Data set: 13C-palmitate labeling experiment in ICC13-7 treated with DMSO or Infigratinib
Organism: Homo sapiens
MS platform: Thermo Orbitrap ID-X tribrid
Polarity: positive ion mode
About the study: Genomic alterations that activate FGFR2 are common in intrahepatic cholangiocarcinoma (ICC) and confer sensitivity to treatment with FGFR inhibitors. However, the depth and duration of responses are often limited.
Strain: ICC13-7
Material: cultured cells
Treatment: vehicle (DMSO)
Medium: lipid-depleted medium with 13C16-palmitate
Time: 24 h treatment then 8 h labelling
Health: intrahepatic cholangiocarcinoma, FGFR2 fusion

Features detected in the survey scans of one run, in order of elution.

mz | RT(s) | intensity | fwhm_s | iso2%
382.083 | 517 | 3.6e2 | 14 | -
384.078 | 517 | 1.8e2 | 14 | -
226.105 | 521 | 1.8e2 | 23 | -
259.115 | 526 | 2.7e2 | 33 | -
353.108 | 526 | 1.4e2 | 85 | -
374.166 | 531 | 1.9e2 | 23 | -
279.159 | 535 | 3.5e2 | 28 | -
371.154 | 540 | 6.4e2 | 80 | -
376.147 | 540 | 6.1e2 | 47 | -
352.147 | 540 | 5.9e2 | 80 | -
233.084 | 540 | 3.3e2 | 37 | -
360.098 | 540 | 3.1e2 | 28 | -
396.119 | 540 | 3.0e2 | 32 | 54
378.108 | 540 | 2.8e2 | 37 | -
392.124 | 544 | 2.5e2 | 32 | -
362.094 | 544 | 1.8e2 | 32 | -
380.104 | 544 | 1.7e2 | 18 | -
396.176 | 544 | 1.5e2 | 23 | -
373.174 | 544 | 1.0e2 | 37 | -
362.166 | 554 | 1.4e2 | 41 | -
349.131 | 558 | 2.0e2 | 70 | -
371.164 | 558 | 1.5e2 | 66 | -
250.109 | 563 | 3.0e2 | 23 | -
249.113 | 563 | 1.8e2 | 18 | -
365.207 | 563 | 7.7e1 | 61 | -
396.175 | 567 | 1.7e2 | 34 | -
367.142 | 567 | 1.6e2 | 89 | -
218.128 | 572 | 2.1e2 | 29 | -
385.126 | 577 | 5.0e2 | 29 | -
333.136 | 577 | 4.3e2 | 52 | -
388.168 | 577 | 3.0e2 | 38 | -
377.163 | 577 | 1.6e2 | 29 | -
393.194 | 577 | 1.3e2 | 24 | -
397.146 | 582 | 6.2e2 | 24 | -
379.178 | 582 | 5.0e2 | 29 | -
397.189 | 582 | 2.8e2 | 52 | -
399.124 | 582 | 2.8e2 | 66 | -
390.124 | 582 | 2.6e2 | 57 | -
372.158 | 587 | 1.4e2 | 80 | -
365.126 | 587 | 1.3e2 | 74 | -
331.147 | 587 | 1.1e2 | 28 | -
394.158 | 596 | 6.3e2 | 37 | -
391.159 | 596 | 4.6e2 | 55 | -
335.116 | 601 | 3.2e2 | 18 | -
390.163 | 601 | 1.6e2 | 75 | -
351.128 | 606 | 3.0e2 | 32 | -
353.126 | 606 | 1.9e2 | 14 | -
371.137 | 606 | 1.4e2 | 32 | -
396.119 | 606 | 9.2e1 | 41 | -
379.169 | 624 | 4.7e2 | 46 | -
362.166 | 624 | 2.7e2 | 41 | -
250.109 | 624 | 1.5e2 | 18 | -
224.113 | 629 | 2.1e2 | 14 | -
246.095 | 633 | 5.3e2 | 18 | -
229.104 | 638 | 1.4e2 | 65 | -
373.670 | 638 | 6.9e1 | 65 | -
217.104 | 642 | 5.1e2 | 37 | -
382.170 | 647 | 3.6e2 | 18 | -
289.141 | 647 | 2.4e2 | 23 | -
367.169 | 656 | 2.2e2 | 70 | -
239.106 | 656 | 1.4e2 | 33 | -
365.107 | 661 | 4.9e2 | 19 | -
379.123 | 661 | 4.0e2 | 14 | -
390.124 | 661 | 1.8e2 | 39 | -
372.158 | 661 | 9.2e1 | 57 | -
394.158 | 670 | 3.0e2 | 34 | -
277.083 | 670 | 2.9e2 | 14 | -
384.177 | 670 | 2.4e2 | 34 | -
277.137 | 675 | 4.7e2 | 19 | -
383.129 | 675 | 4.5e2 | 53 | -
388.171 | 675 | 4.3e2 | 39 | -
366.166 | 675 | 2.4e2 | 24 | -
376.147 | 675 | 2.3e2 | 29 | -
395.173 | 680 | 6.9e2 | 44 | -
370.116 | 680 | 2.1e2 | 44 | -
395.161 | 680 | 1.8e2 | 24 | -
384.150 | 685 | 6.9e2 | 25 | -
388.117 | 685 | 2.4e2 | 39 | -
379.178 | 685 | 1.8e2 | 44 | -
288.005 | 685 | 1.5e2 | 49 | -
259.075 | 685 | 1.3e2 | 20 | -
367.159 | 685 | 9.6e1 | 39 | -
347.000 | 690 | 3.4e2 | 34 | -
391.159 | 690 | 2.6e2 | 39 | -
358.980 | 690 | 1.6e2 | 20 | -
360.977 | 690 | 1.0e2 | 35 | -
345.003 | 695 | 5.5e2 | 54 | -
341.009 | 695 | 4.0e2 | 39 | -
291.999 | 695 | 3.5e2 | 34 | -
293.996 | 695 | 3.4e2 | 49 | -
290.002 | 695 | 2.0e2 | 63 | -
390.133 | 700 | 2.6e2 | 19 | -
365.125 | 705 | 1.7e2 | 44 | -
392.950 | 714 | 6.0e2 | 14 | -
341.944 | 714 | 5.4e2 | 33 | -
343.941 | 714 | 4.2e2 | 39 | -
391.053 | 714 | 3.3e2 | 14 | -
393.050 | 714 | 2.8e2 | 39 | -
345.938 | 714 | 2.4e2 | 24 | -
395.047 | 714 | 1.8e2 | 39 | -
337.050 | 714 | 1.4e2 | 39 | -
339.047 | 719 | 2.6e2 | 48 | -
388.126 | 728 | 4.9e2 | 28 | -
397.189 | 728 | 2.6e2 | 32 | -
385.126 | 728 | 2.3e2 | 37 | -
371.110 | 733 | 5.4e2 | 32 | -
379.123 | 733 | 4.1e2 | 28 | -
370.157 | 733 | 3.8e2 | 32 | -
379.178 | 733 | 3.2e2 | 23 | -
393.120 | 737 | 3.2e2 | 23 | -
379.105 | 737 | 2.8e2 | 23 | -
353.144 | 737 | 2.7e2 | 23 | -
397.115 | 737 | 2.1e2 | 37 | -
272.091 | 742 | 3.0e2 | 19 | -
378.143 | 746 | 1.7e2 | 28 | -
396.115 | 760 | 4.8e2 | 14 | -
370.052 | 760 | 2.5e2 | 32 | -
242.060 | 765 | 6.8e2 | 23 | -
398.109 | 765 | 4.0e2 | 18 | -
365.123 | 765 | 2.1e2 | 18 | -
267.060 | 765 | 1.5e2 | 18 | -
363.116 | 769 | 3.9e2 | 18 | -
268.056 | 769 | 2.9e2 | 18 | -
270.045 | 774 | 2.1e2 | 18 | -
388.006 | 792 | 5.9e2 | 32 | -
393.136 | 792 | 5.0e2 | 23 | -
206.055 | 792 | 4.5e2 | 37 | -
308.092 | 797 | 1.4e2 | 28 | -
392.110 | 801 | 6.2e2 | 18 | -
388.171 | 806 | 2.9e2 | 47 | -
387.010 | 806 | 1.7e2 | 23 | -
399.347 | 806 | 1.2e2 | 32 | -
352.150 | 811 | 4.1e2 | 41 | -
370.116 | 811 | 1.5e2 | 81 | -
387.058 | 820 | 6.4e2 | 14 | -
307.091 | 820 | 4.9e2 | 14 | -
324.006 | 820 | 2.1e2 | 34 | -
308.003 | 829 | 2.2e2 | 29 | -
379.123 | 829 | 1.7e2 | 25 | -
364.018 | 829 | 1.4e2 | 20 | -
366.165 | 834 | 1.3e2 | 39 | -
397.158 | 839 | 1.9e2 | 49 | -
337.999 | 839 | 1.3e2 | 34 | -
388.006 | 854 | 6.7e2 | 40 | -
359.009 | 860 | 1.6e2 | 30 | -
